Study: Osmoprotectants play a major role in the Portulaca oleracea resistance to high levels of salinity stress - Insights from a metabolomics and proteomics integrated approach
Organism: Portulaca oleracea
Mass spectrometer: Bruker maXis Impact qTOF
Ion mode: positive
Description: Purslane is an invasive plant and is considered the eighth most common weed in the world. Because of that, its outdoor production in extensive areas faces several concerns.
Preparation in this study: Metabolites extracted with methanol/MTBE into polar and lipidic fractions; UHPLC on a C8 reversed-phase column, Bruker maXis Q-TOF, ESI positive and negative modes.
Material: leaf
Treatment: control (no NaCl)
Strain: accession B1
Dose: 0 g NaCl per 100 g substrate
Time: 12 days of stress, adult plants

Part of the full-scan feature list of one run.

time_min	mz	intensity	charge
7.52	192.0	1.4e4	1
7.52	191.1	7.2e3	-
7.53	738.3	5.0e3	1
7.62	147.0	5.2e3	-
7.62	209.1	7.5e3	-
7.67	177.1	9.0e3	-
7.67	395.1	4.8e3	-
7.67	195.1	1.5e4	1
7.67	379.1	8.9e3	1
7.68	374.1	2.0e4	1
7.71	427.1	4.2e3	-
7.72	227.1	2.0e4	1
7.72	406.2	1.3e4	1
7.72	411.2	1.1e4	1
7.73	409.2	4.3e3	-
7.74	225.1	7.2e3	-
7.80	149.0	5.0e3	-
7.88	225.1	4.6e3	-
7.94	666.2	3.7e3	-
7.97	177.1	4.9e3	-
8.03	209.1	9.2e3	1
8.07	375.1	4.2e3	-
8.08	990.3	9.0e3	1
8.08	345.1	6.6e3	1
8.08	696.2	3.3e3	-
8.26	610.3	3.3e3	-
8.27	382.1	7.7e3	1
8.33	858.2	7.4e3	1
8.33	828.2	5.2e3	1
8.33	268.1	3.3e3	-
8.33	195.1	3.3e3	-
8.34	223.1	4.3e3	-
8.35	177.1	3.2e3	-
8.35	225.1	6.2e3	-
8.40	1004.3	3.0e4	-
8.57	1004.3	6.0e3	-
8.61	872.3	3.1e3	1
8.65	374.1	4.5e3	-
8.69	842.3	1.5e4	1
8.69	339.1	6.1e3	1
8.77	872.3	1.1e4	1
8.78	267.1	4.3e3	-
8.82	418.2	1.5e4	1
8.82	383.2	9.7e3	1
8.82	221.1	2.6e4	1
8.83	423.2	4.9e3	-
8.90	219.1	4.9e3	-
8.91	237.1	5.0e3	-
8.96	354.2	4.1e3	-
9.13	338.2	8.3e3	1
9.14	320.2	1.1e4	1
9.18	269.1	3.6e3	-
9.21	538.2	4.2e3	1
9.23	711.3	5.6e3	1
9.28	388.2	6.9e3	1
9.36	366.2	3.2e3	-
9.42	325.1	3.7e3	-
9.43	579.2	3.4e3	-
9.54	271.2	8.2e3	1
9.54	253.1	3.7e3	-
9.54	455.2	3.6e3	-
9.60	695.3	3.4e3	1
9.65	725.3	4.6e3	1
9.66	552.2	3.7e3	1
9.74	695.3	5.9e3	1
9.82	441.2	4.4e3	-
9.82	401.2	4.0e3	-
9.88	324.2	3.9e3	-
9.94	693.3	4.9e3	1
9.96	340.2	9.5e3	1
9.96	337.1	3.2e3	-
10.01	322.2	1.1e4	1
10.01	276.2	3.3e3	-
10.01	362.2	3.1e3	-
10.01	304.2	1.1e4	1
10.22	430.2	3.8e3	-
10.26	325.1	7.5e3	1
10.27	580.2	3.6e3	-
10.28	343.1	1.0e4	1
10.28	563.2	3.4e3	-
10.28	163.0	3.2e3	-
10.57	326.2	2.6e4	1
10.57	308.2	5.3e3	1
10.57	510.3	3.3e3	-
10.57	488.3	7.9e3	1
10.98	357.1	4.2e3	-
11.25	137.1	5.0e3	-
11.26	420.2	5.0e3	-
11.26	425.2	4.0e3	-
11.27	284.1	3.1e3	-
11.46	322.2	4.6e3	-
11.59	226.2	1.7e4	-
12.03	142.0	3.2e3	-
12.29	84.1	9.1e3	-
12.44	102.1	3.3e3	-
12.59	228.2	5.5e3	-
12.60	193.2	3.5e3	-
12.61	250.2	3.8e3	-
12.69	118.1	8.8e3	-
12.76	158.2	3.7e3	-
12.96	256.3	3.8e3	-
13.16	96.0	6.5e3	-
13.16	118.1	9.7e3	-
13.24	193.0	1.5e4	-
13.25	211.0	9.4e3	-
13.42	87.0	1.1e4	-
13.50	98.5	4.8e3	-
13.61	193.0	1.2e4	1
13.62	211.0	6.9e3	-
13.73	118.1	9.7e3	-
13.80	288.3	3.3e3	-
13.83	118.1	9.3e3	-
13.85	451.2	3.1e3	-
13.87	118.1	9.6e3	-
14.03	118.1	1.1e4	-
14.08	118.1	1.1e4	-
14.17	118.1	9.6e3	-
14.18	456.1	3.5e3	-
14.19	306.1	2.2e4	-
14.20	345.1	5.4e3	-
14.21	305.1	1.4e5	1
14.21	323.1	3.4e4	1
14.21	396.1	4.6e3	1
14.21	240.1	3.5e3	-
14.21	193.0	3.3e3	-
14.22	394.1	1.0e4	1
14.22	719.2	3.9e3	1
14.22	461.1	4.5e3	-
14.23	538.0	4.6e3	1
14.23	479.1	4.4e3	-
14.25	354.3	7.5e3	1
14.25	359.2	3.8e3	-
14.26	284.3	1.1e4	1
14.26	175.1	5.0e3	-
14.38	338.3	6.1e3	-
14.38	451.2	3.2e3	-
14.39	118.1	1.1e4	-
14.43	109.5	7.7e3	-
14.43	111.0	3.6e3	-
14.46	118.1	9.8e3	-
14.48	100.5	5.9e3	-
14.52	88.0	1.2e4	-
14.52	89.0	5.5e3	-
14.53	116.0	3.3e3	-
14.53	98.0	9.3e3	-
14.54	108.5	1.8e4	-
14.56	106.0	1.1e4	-
14.59	97.0	2.5e4	-
14.59	243.9	5.5e3	-
14.59	107.0	4.7e3	-
14.59	284.3	3.3e3	-
14.61	118.1	1.0e4	-
14.62	233.9	3.2e3	-
14.63	256.9	3.2e3	-
14.65	99.5	1.3e4	-
14.70	261.9	5.9e3	-
14.70	149.0	4.9e3	-
14.74	118.1	9.3e3	-
14.76	284.9	3.3e3	-
14.77	118.1	8.6e3	-
14.83	263.9	3.4e3	-
14.88	118.1	8.8e3	-
14.90	335.3	3.7e3	-
14.94	118.1	8.1e3	-
14.95	124.1	3.1e3	-
14.98	167.0	3.9e3	-
15.01	329.2	4.2e3	-
15.01	307.2	3.9e3	-
15.02	118.1	6.4e3	-
15.02	124.1	3.5e3	-
15.04	124.1	3.7e3	-
15.05	118.1	7.8e3	-
15.08	279.2	8.2e3	-
15.09	149.0	8.7e4	1
15.09	316.1	3.4e3	-
15.10	301.1	6.5e4	1
15.10	579.3	4.7e3	-
15.10	317.1	7.4e3	-
15.11	205.1	2.7e4	1
15.12	124.1	3.7e3	-
15.14	383.3	4.1e3	-
15.16	305.1	4.8e3	-
15.16	273.2	3.4e3	-
15.18	339.3	6.3e3	-
15.24	282.3	3.5e3	-
15.29	228.2	6.5e3	-
15.29	722.5	4.9e3	1
15.30	550.6	4.3e3	-
15.30	683.4	3.8e3	1
15.32	678.5	8.2e3	1
15.32	327.2	3.0e3	-
15.34	295.2	6.6e3	-
15.34	522.6	4.0e3	-
15.34	634.5	1.1e4	1
15.34	118.1	5.8e3	-
15.34	327.2	4.8e3	-
15.35	639.4	4.3e3	1
15.36	590.4	1.3e4	-
15.36	595.4	4.8e3	1
15.36	349.3	4.1e3	-
15.36	262.2	3.8e3	-
15.36	315.2	1.6e4	1
15.36	327.3	5.5e3	-
15.36	371.3	3.5e3	-
15.36	305.3	3.4e3	-
15.38	591.4	4.9e3	-
15.38	551.4	6.3e3	1
15.39	546.4	1.5e4	1
15.40	458.3	7.0e3	1
15.40	441.2	3.2e3	1
15.41	502.4	1.1e4	1
15.41	507.3	9.6e3	-
15.41	397.3	5.1e3	-
15.41	227.1	4.8e3	-
15.41	419.3	1.2e4	1
15.41	463.3	9.6e3	1
15.42	375.3	1.3e4	1
15.42	441.3	3.3e3	-
15.43	508.3	3.2e3	-
15.45	425.2	1.2e4	1
15.46	282.3	4.0e3	-
15.48	254.2	7.2e3	-
15.49	270.3	4.5e3	-
15.53	102.1	9.5e3	-
15.61	219.1	5.0e3	-
15.62	102.1	1.0e4	-
15.62	330.2	3.8e3	-
15.64	329.2	1.6e4	-
15.65	149.0	6.1e3	-
15.68	309.2	3.1e3	-
15.70	280.3	3.4e3	-
15.70	102.1	1.1e4	-
15.72	251.0	4.9e3	-
15.72	650.4	3.5e3	1
15.74	635.4	3.3e3	-
15.74	606.4	4.5e3	1
15.75	102.1	9.6e3	-
15.75	600.5	3.7e3	-
15.76	556.4	5.0e3	1
15.77	385.3	1.1e4	-
15.77	562.3	3.8e3	1
15.77	567.3	3.5e3	-
15.78	523.3	4.5e3	1
15.79	512.4	7.6e3	1
15.79	479.2	3.7e3	-
15.80	517.4	3.5e3	-
15.80	468.4	7.8e3	1
15.81	429.3	1.3e4	1
15.81	407.3	6.5e3	1
15.81	473.3	5.8e3	1
15.82	341.3	4.4e4	1
15.82	424.4	6.5e3	1
15.82	275.3	4.5e3	-
15.82	380.3	3.5e3	-
15.82	401.3	3.4e3	-
15.83	385.3	2.4e4	1
15.83	319.3	2.1e4	1
15.83	363.3	1.8e4	1
15.83	297.2	1.7e4	1
15.83	357.2	5.2e3	1
15.84	178.1	5.9e3	-
15.84	151.1	3.8e3	-
15.85	399.3	9.4e3	-
15.85	102.1	1.1e4	-
15.87	355.3	9.2e3	-
15.88	124.1	9.5e3	-
15.88	273.1	6.8e3	-
15.88	658.5	4.7e3	1
15.90	217.1	3.7e3	-
15.90	614.5	8.9e3	1
15.90	619.4	3.4e3	-
15.91	102.1	1.0e4	-
15.93	570.5	9.6e3	1
15.93	575.4	3.9e3	-
15.94	526.4	1.1e4	-
15.94	577.4	3.4e3	-
15.95	102.1	1.0e4	-
15.95	531.4	5.0e3	-
15.96	483.4	3.0e3	-
15.97	487.4	8.1e3	1
15.97	527.4	3.7e3	-
15.98	438.4	6.7e3	-
15.98	444.3	4.2e3	-
15.98	400.3	4.1e3	-
15.98	355.3	1.5e4	1
15.99	333.3	6.2e3	1
15.99	399.3	1.3e4	-
15.99	482.4	1.1e4	-
16.00	443.3	1.3e4	-
16.00	377.3	9.1e3	-
16.00	421.4	5.0e3	1
16.02	598.5	3.8e3	1
16.03	102.1	1.0e4	-
16.05	693.5	3.5e3	-
16.06	102.1	1.2e4	-
16.08	195.1	4.5e3	-
16.10	575.4	3.3e3	-
16.10	443.3	1.2e4	-
16.11	102.1	1.2e4	-
16.21	256.3	7.8e3	-
16.24	338.3	3.9e3	-
16.28	425.3	5.6e3	1
16.29	397.3	8.8e3	1
16.31	87.0	3.1e3	-
16.32	102.1	1.2e4	-
16.33	369.3	4.3e3	-
16.35	265.3	4.4e3	-
16.36	413.3	6.1e3	1
16.36	102.1	1.0e4	-
16.38	282.3	3.7e4	1
16.40	371.3	3.9e3	-
16.42	393.3	3.3e4	-
16.45	393.3	3.7e4	-
16.45	371.2	3.8e3	-
16.45	270.3	4.3e3	-
16.46	259.2	4.0e3	-
16.47	394.3	1.0e4	-
16.48	409.3	8.3e3	-
16.48	371.3	6.4e3	1
16.49	102.1	1.1e4	-
16.64	457.3	4.0e3	1
16.70	102.1	1.3e4	-
16.70	101.1	1.1e4	-
16.70	393.3	5.3e3	-
16.70	606.4	4.2e3	-
16.72	665.0	3.3e3	-
16.73	479.2	7.2e3	1
16.74	495.2	5.9e3	1
16.74	435.3	3.1e3	-
16.75	305.1	8.4e3	-
16.75	323.1	6.9e3	1
16.75	664.5	3.9e3	1
16.75	457.3	3.0e3	-
16.82	102.1	1.1e4	-
16.83	608.9	4.0e3	-
16.84	309.1	4.5e3	-
16.85	111.1	4.5e3	-
16.86	667.0	3.7e3	1
16.87	102.1	1.8e4	-
16.87	393.3	3.1e3	-
16.88	178.1	1.3e4	1
16.88	371.2	5.0e3	-
16.89	122.0	2.6e4	-
16.90	124.0	1.2e4	-
16.90	130.2	4.4e3	-
16.90	132.0	7.0e3	-
16.90	145.0	6.1e3	-
16.90	667.5	3.1e3	-
16.91	227.0	1.2e4	-
16.92	91.0	9.8e3	-
16.92	413.3	4.8e3	-
16.92	159.0	5.9e3	-
16.92	256.3	4.5e3	-
16.93	325.3	4.8e3	-
16.93	102.1	2.6e4	-
16.93	378.9	3.2e3	-
16.94	242.9	1.2e4	-
16.96	457.4	4.0e3	-
16.97	107.0	4.8e3	-
16.97	369.3	5.6e3	-
16.97	394.9	4.1e3	-
16.97	174.9	3.7e3	-
16.99	385.3	4.0e3	-
17.00	122.9	1.4e4	-
17.00	264.8	3.7e3	-
17.00	478.8	3.5e3	-
17.00	258.9	1.4e4	-
17.00	194.1	7.1e3	-
17.00	190.9	5.4e3	-
17.01	274.9	1.2e4	-
17.01	410.8	4.4e3	-
17.01	368.4	3.3e3	-
17.04	134.0	4.2e3	-
17.04	403.1	3.6e3	-
17.05	262.1	3.9e3	-
17.05	325.3	6.5e3	-
17.05	387.1	5.4e3	1
17.06	118.1	3.3e4	-
17.06	156.0	1.6e4	-
17.06	284.3	1.0e4	1
17.06	471.8	8.3e3	1
17.06	467.8	4.7e3	-
17.06	124.1	4.3e3	-
17.06	465.2	4.0e3	-
17.07	247.2	2.1e4	1
17.07	180.0	1.1e4	-
17.07	320.9	8.2e3	1
17.07	302.9	5.1e3	-
17.07	128.0	5.0e3	-
17.07	182.0	4.8e3	-
17.07	133.0	4.5e3	-
17.07	489.8	4.5e3	-
17.07	453.8	4.4e3	-
17.07	322.9	3.4e3	-
17.07	97.0	2.4e5	-
17.07	144.0	9.2e4	-
17.07	162.0	6.7e4	1
17.07	185.0	4.5e4	-
17.07	146.0	3.7e4	-
17.07	224.1	3.5e4	1
